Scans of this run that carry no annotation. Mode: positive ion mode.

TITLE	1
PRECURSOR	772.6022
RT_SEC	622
M/Z	int
184.076	10.7
195.043	5.7
231.098	8.0
241.119	8.5
264.176	5.6
306.184	5.3
373.295	5.3
401.228	5.4
404.249	6.6
471.223	6.3
508.130	5.5
518.529	5.3
704.431	5.8
704.515	6.0
704.617	100.0
705.564	29.2
705.624	54.1
706.623	19.8
740.539	5.3
769.581	15.5
770.494	7.0
770.583	7.8
770.701	5.3

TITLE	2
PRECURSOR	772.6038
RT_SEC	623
M/Z	int
125.005	4.1
158.961	4.3
184.075	10.5
189.067	4.2
204.189	4.8
236.168	4.3
255.283	5.7
346.268	4.3
390.236	5.4
401.226	10.0
402.219	4.8
427.304	5.8
652.057	5.8
704.483	11.1
704.619	100.0
705.502	7.6
705.617	49.3
706.511	4.5
706.620	9.3
725.597	5.4
726.592	6.4
769.495	4.9
769.563	6.1
769.628	6.0
769.714	4.6
770.565	6.4
770.667	8.5

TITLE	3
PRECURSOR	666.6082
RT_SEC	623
M/Z	int
128.065	5.3
144.069	8.3
348.316	4.8
352.319	8.3
354.336	4.6
370.312	4.6
379.379	5.3
380.315	5.1
382.318	12.4
384.366	5.4
398.300	4.6
412.308	5.7
437.201	4.8
604.578	5.4
622.565	6.0
630.566	4.3
636.544	6.4
636.592	4.3
648.538	8.8
648.592	19.8
649.604	12.9
650.598	5.0
663.549	16.5
663.673	4.4
664.497	8.5
664.540	11.3
664.577	15.0
666.608	100.0

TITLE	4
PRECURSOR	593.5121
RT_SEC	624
M/Z	int
310.291	11.1
312.319	6.9
328.202	5.9
337.276	4.6
338.345	6.5
348.295	6.4
530.523	5.0
560.592	6.6
593.505	100.0

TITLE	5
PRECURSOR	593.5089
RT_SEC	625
M/Z	int
192.133	5.8
224.127	6.9
264.257	10.4
268.302	4.8
292.287	9.5
300.301	5.3
327.230	6.8
331.320	5.5
338.278	5.0
355.382	5.8
356.355	5.0
530.544	4.9
560.538	5.0
563.529	6.0
576.481	4.9
576.540	5.0
578.396	5.5
590.525	11.2
591.415	5.3
591.518	10.8
593.503	100.0

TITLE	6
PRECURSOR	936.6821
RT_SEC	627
M/Z	int
235.090	3.8
295.181	4.0
866.654	7.8
867.689	5.0
868.411	4.9
868.681	100.0
869.451	6.9
869.692	62.5
870.687	14.3
871.682	5.0
890.675	7.3
932.392	3.8
933.595	4.8
933.669	11.9
934.679	7.2
934.767	4.5
936.681	4.6

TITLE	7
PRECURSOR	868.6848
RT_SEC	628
M/Z	int
147.099	0.6
489.287	0.7
530.372	0.6
704.551	0.8
706.641	0.7
732.376	0.6
799.547	0.7
849.661	0.6
864.657	1.2
864.693	1.1
865.609	0.8
865.703	1.9
866.661	5.0
868.689	100.0

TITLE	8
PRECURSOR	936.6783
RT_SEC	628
M/Z	int
216.926	3.8
678.543	3.2
866.667	4.4
868.488	4.4
868.680	100.0
869.691	51.9
870.555	3.1
870.604	6.8
870.694	23.2
891.580	3.2
933.573	3.5
933.675	6.2
934.685	4.1

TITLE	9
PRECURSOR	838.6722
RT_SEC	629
M/Z	int
704.553	3.1
704.621	7.7
705.619	4.7
772.587	3.3
834.676	13.6
835.677	11.6
836.464	4.7
836.660	100.0
838.671	36.0

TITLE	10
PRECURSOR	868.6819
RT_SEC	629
M/Z	int
96.095	0.7
153.086	0.6
502.321	0.6
806.657	0.6
864.629	0.6
864.697	0.8
865.671	0.9
866.477	0.7
866.662	2.9
868.686	100.0

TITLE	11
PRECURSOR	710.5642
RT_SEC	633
M/Z	int
528.470	3.5
642.577	100.0
643.582	53.4
644.505	3.8
644.580	10.4
710.562	4.5

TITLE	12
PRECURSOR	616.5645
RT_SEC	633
M/Z	int
107.088	3.0
236.235	3.1
252.265	9.0
264.188	3.1
264.269	100.0
265.276	3.5
282.243	5.9
282.279	24.2
586.546	3.3
602.561	3.9
602.603	4.5
613.519	4.2
614.594	4.2
616.559	64.7

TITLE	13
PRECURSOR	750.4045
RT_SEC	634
M/Z	int
114.069	9.5
165.094	7.5
189.170	9.9
264.272	7.8
462.363	5.9
616.565	32.6
617.548	9.1
633.394	6.2
678.592	10.6
679.553	8.8
679.589	17.0
679.640	8.4
680.597	21.2
681.544	10.6
681.612	10.7
693.346	6.4
709.154	7.0
709.290	26.2
709.373	100.0
710.229	6.8
710.389	83.1
711.185	8.8
711.381	76.1
712.386	26.0
747.548	10.7
748.587	6.2
748.681	6.5
750.397	9.7

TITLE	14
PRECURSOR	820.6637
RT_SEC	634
M/Z	int
158.958	1.2
182.130	0.8
264.274	2.3
282.272	1.7
479.264	0.8
616.561	1.0
658.575	1.0
774.520	1.0
802.642	0.8
802.693	1.0
817.576	0.8
817.644	1.5
818.617	1.8
820.667	100.0

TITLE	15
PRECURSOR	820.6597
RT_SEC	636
M/Z	int
175.027	0.8
203.021	0.8
203.043	1.1
206.201	0.7
207.064	0.7
226.948	0.8
264.271	1.4
353.204	0.7
364.314	0.7
616.538	0.8
640.594	0.7
658.600	1.1
668.594	1.5
680.594	1.4
681.583	0.8
686.565	0.9
739.573	0.7
753.539	0.7
767.258	0.7
816.709	0.7
817.647	0.8
818.540	0.7
818.589	1.4
818.652	1.9
818.815	1.0
820.661	100.0

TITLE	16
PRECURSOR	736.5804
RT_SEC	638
M/Z	int
668.383	3.1
668.458	5.5
668.590	100.0
669.599	54.4
670.588	13.7
671.597	4.8
733.544	4.1

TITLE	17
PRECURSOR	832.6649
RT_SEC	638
M/Z	int
300.292	4.6
328.274	2.9
341.195	2.7
344.232	2.9
627.517	4.0
650.589	3.5
650.662	4.3
652.567	3.4
652.639	3.5
668.601	2.7
669.601	2.9
693.604	2.8
829.633	6.8
830.572	4.0
832.666	100.0

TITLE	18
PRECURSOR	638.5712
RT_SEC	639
M/Z	int
116.073	2.4
144.069	1.8
266.246	1.8
282.272	2.9
292.316	1.9
294.285	2.5
310.285	2.2
324.285	2.1
342.300	2.5
354.292	2.4
366.308	2.2
370.293	2.6
380.315	3.7
398.312	2.4
506.537	2.4
576.530	10.9
577.537	5.2
578.543	6.3
579.557	1.9
594.457	2.2
594.539	13.9
595.490	1.8
595.542	5.6
620.574	6.6
621.569	3.6
635.603	2.4
636.563	2.2
638.571	100.0

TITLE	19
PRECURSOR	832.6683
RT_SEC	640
M/Z	int
146.986	5.4
161.001	2.7
184.082	2.6
187.159	3.0
202.142	3.2
282.226	2.8
286.154	3.7
300.297	6.7
301.294	3.8
328.256	2.9
336.299	2.7
358.873	2.6
576.449	3.5
616.563	2.9
649.502	3.2
650.642	3.7
651.671	2.6
652.569	3.7
652.637	2.8
668.597	2.7
692.509	2.9
695.491	2.8
695.559	7.2
696.547	3.3
829.608	4.9
830.658	6.1
832.659	100.0

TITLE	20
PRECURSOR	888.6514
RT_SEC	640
M/Z	int
194.120	4.0
209.161	4.3
226.964	4.4
242.049	7.4
262.234	4.4
262.328	4.2
294.933	5.5
573.529	4.6
668.561	4.0
668.599	4.3
708.579	4.1
820.470	8.1
820.663	100.0
821.587	13.8
821.662	59.1
822.671	26.6
823.649	5.5
824.655	6.7
885.640	5.6
886.587	4.7
886.646	6.1
888.662	6.6

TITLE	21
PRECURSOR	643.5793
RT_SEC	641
M/Z	int
252.266	8.2
262.248	6.3
264.269	100.0
265.276	9.2
282.281	18.5
578.544	3.4
612.556	5.0
640.573	12.6
641.520	3.2
641.566	8.7
643.577	68.9

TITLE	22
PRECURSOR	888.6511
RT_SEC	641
M/Z	int
118.085	4.7
142.937	4.8
158.970	5.9
226.950	4.9
518.278	4.3
820.435	5.7
820.487	9.9
820.662	100.0
821.549	9.8
821.661	53.1
822.667	28.8
823.594	6.6
823.657	5.9
846.635	6.4
885.596	4.4
885.654	7.8

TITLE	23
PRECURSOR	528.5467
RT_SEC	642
M/Z	int
95.092	2.1
104.939	2.0
122.979	3.0
249.058	2.5
342.769	2.1
496.444	2.1
499.292	2.0
499.331	2.1
510.469	2.1
512.507	9.6
513.458	2.2
513.529	4.1
525.509	2.3
526.533	2.9
528.547	100.0

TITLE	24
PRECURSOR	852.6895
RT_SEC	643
M/Z	int
366.175	2.8
668.618	5.4
718.619	4.8
720.642	3.1
736.640	3.1
848.684	7.0
849.656	7.3
850.433	3.0
850.576	3.6
850.671	27.8
852.687	100.0

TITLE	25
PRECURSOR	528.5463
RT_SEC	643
M/Z	int
249.227	2.3
496.496	2.2
499.349	2.6
512.508	12.9
513.523	2.8
526.478	2.0
526.532	3.6
528.549	100.0

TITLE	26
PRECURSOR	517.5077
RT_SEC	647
M/Z	int
100.943	3.2
122.983	6.8
210.082	2.9
265.259	4.4
293.291	8.6
294.287	2.7
500.348	3.4
514.539	23.6
515.269	2.5
515.486	7.7
515.543	17.8
517.510	100.0

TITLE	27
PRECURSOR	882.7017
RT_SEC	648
M/Z	int
121.099	5.2
216.919	9.1
262.999	5.3
455.376	5.3
820.575	7.5
820.632	6.3
878.708	20.2
879.603	7.9
879.694	19.5
879.776	6.5
880.699	27.0
880.774	7.6
882.706	100.0

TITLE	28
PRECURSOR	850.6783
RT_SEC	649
M/Z	int
166.171	2.0
266.275	2.2
296.298	2.1
337.307	1.9
391.212	2.2
666.635	2.3
667.657	2.1
718.647	2.8
743.222	2.0
779.573	4.0
817.574	2.4
831.317	2.0
846.623	3.4
846.689	7.7
847.582	3.3
847.672	5.9
847.699	6.8
848.693	7.1
848.793	2.7
850.683	100.0

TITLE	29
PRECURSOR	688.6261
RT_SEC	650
M/Z	int
112.091	3.1
183.081	3.4
184.077	29.6
186.027	3.2
226.247	15.3
240.266	4.8
266.159	3.1
319.153	3.1
329.248	4.1
416.329	3.6
436.347	3.4
540.002	3.5
618.585	4.3
619.534	4.4
620.424	18.8
621.457	6.4
622.428	3.3
627.576	4.7
655.534	3.5
674.615	3.2
685.441	20.9
685.591	12.7
686.391	4.3
686.466	11.9
686.617	26.4
688.617	100.0

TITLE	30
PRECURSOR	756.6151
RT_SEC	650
M/Z	int
184.076	7.0
389.227	4.7
620.431	4.5
621.428	3.8
686.571	13.0
686.607	10.6
687.594	3.6
687.620	4.3
688.492	7.6
688.622	100.0
689.481	3.4
689.558	10.9
689.626	58.9
690.541	3.1
690.616	7.4
691.638	4.5
692.611	16.2
753.622	4.5
754.624	3.9
754.729	3.2

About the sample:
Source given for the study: animalia
MS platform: maXis
Preparation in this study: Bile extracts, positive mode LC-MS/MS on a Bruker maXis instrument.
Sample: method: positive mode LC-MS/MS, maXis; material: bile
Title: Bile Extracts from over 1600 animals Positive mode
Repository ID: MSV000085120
